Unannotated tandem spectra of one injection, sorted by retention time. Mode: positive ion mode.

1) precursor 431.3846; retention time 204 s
{"mzs": [116.9674, 134.9772, 175.1480, 195.0361, 211.1723, 228.1965, 237.0826, 244.1909, 371.2249, 431.3858], "intensities": [241, 43, 85, 565, 43, 93, 999, 101, 70, 587]}

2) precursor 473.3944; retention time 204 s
{"mzs": [59.0652, 88.0765, 116.9725, 195.0365, 237.0888, 279.0863, 279.1042, 353.2326, 413.2830, 473.3954], "intensities": [52, 999, 68, 604, 149, 215, 236, 211, 226, 862]}

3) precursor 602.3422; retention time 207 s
{"mzs": [116.9678, 195.0362, 217.0195, 221.1765, 250.1781, 362.2955, 408.3044, 540.1742, 543.2712, 544.2732], "intensities": [92, 999, 116, 111, 101, 58, 288, 34, 384, 96]}

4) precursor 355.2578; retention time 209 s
{"mzs": [57.0750, 59.0650, 83.0905, 103.0752, 190.9116, 234.9019, 294.9497, 318.8264, 336.8506, 355.2570], "intensities": [36, 45, 22, 73, 66, 37, 82, 43, 88, 999]}

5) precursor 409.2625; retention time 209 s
{"mzs": [149.0227, 222.1846, 250.1749, 349.2036, 349.2425, 367.2426, 367.2549, 409.2650], "intensities": [55, 35, 33, 34, 999, 42, 87, 112]}

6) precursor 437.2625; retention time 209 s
{"mzs": [59.0616, 149.0230, 196.9126, 214.9550, 256.9642, 274.9828, 314.9874, 355.2623, 355.2841, 384.3311], "intensities": [316, 107, 92, 128, 770, 253, 155, 999, 123, 171]}

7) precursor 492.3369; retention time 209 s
{"mzs": [100.1128, 251.0510, 307.1102, 363.1751, 419.2348, 432.2509, 432.2798, 433.2692, 475.2970, 492.3434], "intensities": [93, 73, 104, 164, 127, 60, 30, 35, 250, 999]}

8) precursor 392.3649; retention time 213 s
{"mzs": [59.0623, 113.0601, 121.0298, 149.0231, 150.0267, 167.0320, 168.0372, 262.1524, 271.9449, 392.3668], "intensities": [385, 161, 41, 999, 540, 88, 75, 36, 144, 125]}

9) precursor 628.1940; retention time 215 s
{"mzs": [223.0641, 266.9988, 281.0514, 297.0813, 341.0173, 355.0700, 371.1007, 429.0860, 445.1171, 628.1928], "intensities": [237, 235, 239, 119, 226, 999, 965, 172, 279, 648]}

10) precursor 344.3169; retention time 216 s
{"mzs": [88.0785, 152.0630, 215.0265, 233.0335, 251.0474, 284.2942, 302.2649, 327.0784, 327.2002, 344.3171], "intensities": [26, 32, 50, 20, 26, 35, 21, 504, 41, 999]}

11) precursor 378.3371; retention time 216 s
{"mzs": [100.1134, 201.0449, 255.9855, 256.9662, 257.9675, 274.9707, 279.0944, 325.2398, 361.3165, 378.3381], "intensities": [88, 113, 90, 197, 267, 46, 999, 60, 119, 459]}

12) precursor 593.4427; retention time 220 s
{"mzs": [89.0612, 133.0854, 177.1121, 195.0350, 341.3429, 458.7888, 533.2442, 540.8973, 584.9325, 593.4424], "intensities": [54, 79, 62, 49, 36, 39, 63, 27, 251, 999]}

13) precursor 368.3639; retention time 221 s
{"mzs": [59.0630, 149.0229, 307.9799, 309.2738, 333.1998, 351.2059, 351.2958], "intensities": [999, 68, 36, 94, 54, 47, 31]}

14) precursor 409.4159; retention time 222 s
{"mzs": [83.0878, 100.1126, 149.0230, 150.0265, 167.0333, 280.1699, 307.9740, 349.2490, 392.2886, 409.4152], "intensities": [112, 999, 521, 367, 99, 97, 80, 167, 414, 277]}

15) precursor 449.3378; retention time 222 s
{"mzs": [59.0628, 116.9680, 184.0745, 195.0379, 254.9967, 255.1830, 367.2796, 388.9818, 431.0226], "intensities": [999, 66, 37, 134, 71, 74, 32, 55, 126]}

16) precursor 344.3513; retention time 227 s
{"mzs": [57.0771, 106.0844, 215.0249, 228.0903, 233.0333, 288.2861, 326.3419, 327.0784, 327.2013, 344.3522], "intensities": [21, 22, 47, 36, 24, 37, 34, 632, 49, 999]}

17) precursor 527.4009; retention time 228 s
{"mzs": [89.0608, 133.0905, 327.1927, 327.2177, 328.1974, 333.1165, 341.3543, 503.3054, 510.3807, 518.8931], "intensities": [271, 193, 85, 189, 199, 86, 116, 105, 319, 999]}

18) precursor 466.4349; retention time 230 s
{"mzs": [59.0628, 88.0782, 239.1532, 272.2001, 272.2593, 395.3756, 413.3779, 425.3168, 425.3563, 466.4358], "intensities": [501, 162, 45, 107, 101, 86, 117, 104, 52, 999]}

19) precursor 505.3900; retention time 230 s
{"mzs": [89.0619, 133.0878, 177.1119, 195.0372, 221.1402, 362.2216, 459.2738, 488.3650, 496.8783, 505.3902], "intensities": [143, 144, 91, 147, 72, 260, 88, 103, 912, 999]}

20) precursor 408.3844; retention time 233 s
{"mzs": [71.0882, 113.1326, 149.0232, 167.0334, 279.1572, 309.0406, 373.3611, 391.2843, 391.3527, 408.3814], "intensities": [30, 38, 999, 156, 86, 46, 38, 378, 179, 222]}

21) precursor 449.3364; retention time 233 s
{"mzs": [59.0627, 114.0926, 116.9680, 195.0372, 240.8837, 244.8150, 255.0039, 365.9086, 414.2938, 449.3375], "intensities": [999, 116, 42, 166, 68, 63, 148, 86, 41, 739]}

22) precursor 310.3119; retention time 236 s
{"mzs": [116.9669, 149.0265, 195.0309, 211.0238, 237.1090, 247.1155, 293.1373, 293.1744, 293.2157, 310.3119], "intensities": [53, 24, 25, 34, 36, 25, 30, 155, 20, 999]}

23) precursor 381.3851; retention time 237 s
{"mzs": [172.9409, 233.0076, 238.9991, 258.9936, 260.9506, 260.9711, 261.0281, 319.3094, 321.2063, 381.3850], "intensities": [84, 78, 178, 103, 103, 103, 145, 114, 172, 999]}

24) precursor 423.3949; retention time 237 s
{"mzs": [88.0758, 149.0227, 195.0388, 214.9955, 256.9612, 323.1191, 360.3302, 363.0277, 423.3903], "intensities": [999, 39, 106, 63, 46, 31, 82, 33, 422]}

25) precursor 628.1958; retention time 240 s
{"mzs": [223.0641, 267.0000, 281.0512, 297.0834, 341.0181, 355.0696, 371.1016, 429.0897, 445.1203, 628.1953], "intensities": [224, 205, 189, 90, 169, 970, 999, 152, 277, 533]}

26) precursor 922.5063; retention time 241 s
{"mzs": [204.0883, 274.0930, 292.1042, 366.1444, 520.5096, 645.5632, 657.2313, 682.5616, 700.5681, 905.4745], "intensities": [241, 353, 343, 186, 392, 291, 999, 180, 315, 444]}

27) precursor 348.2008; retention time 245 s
{"mzs": [81.0676, 98.9828, 113.0597, 201.9975, 276.8909, 294.9153, 313.2718, 330.9961, 331.2891, 348.1982], "intensities": [82, 103, 999, 77, 384, 147, 138, 132, 217, 712]}

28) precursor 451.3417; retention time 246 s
{"mzs": [59.0626, 60.0650, 451.3450], "intensities": [999, 204, 874]}

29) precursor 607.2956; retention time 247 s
{"mzs": [217.0168, 301.1414, 413.2657, 607.2939], "intensities": [604, 35, 999, 390]}

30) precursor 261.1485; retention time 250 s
{"mzs": [98.9757, 99.9796, 140.0029, 158.9967, 159.0293, 159.0385, 160.0359, 201.0294, 201.0658, 261.1453], "intensities": [999, 287, 265, 465, 156, 146, 193, 208, 141, 100]}

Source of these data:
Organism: Homo sapiens
Method: positive mode QTOF
Strain: Huh-7
Material: cultured liver cells
Study: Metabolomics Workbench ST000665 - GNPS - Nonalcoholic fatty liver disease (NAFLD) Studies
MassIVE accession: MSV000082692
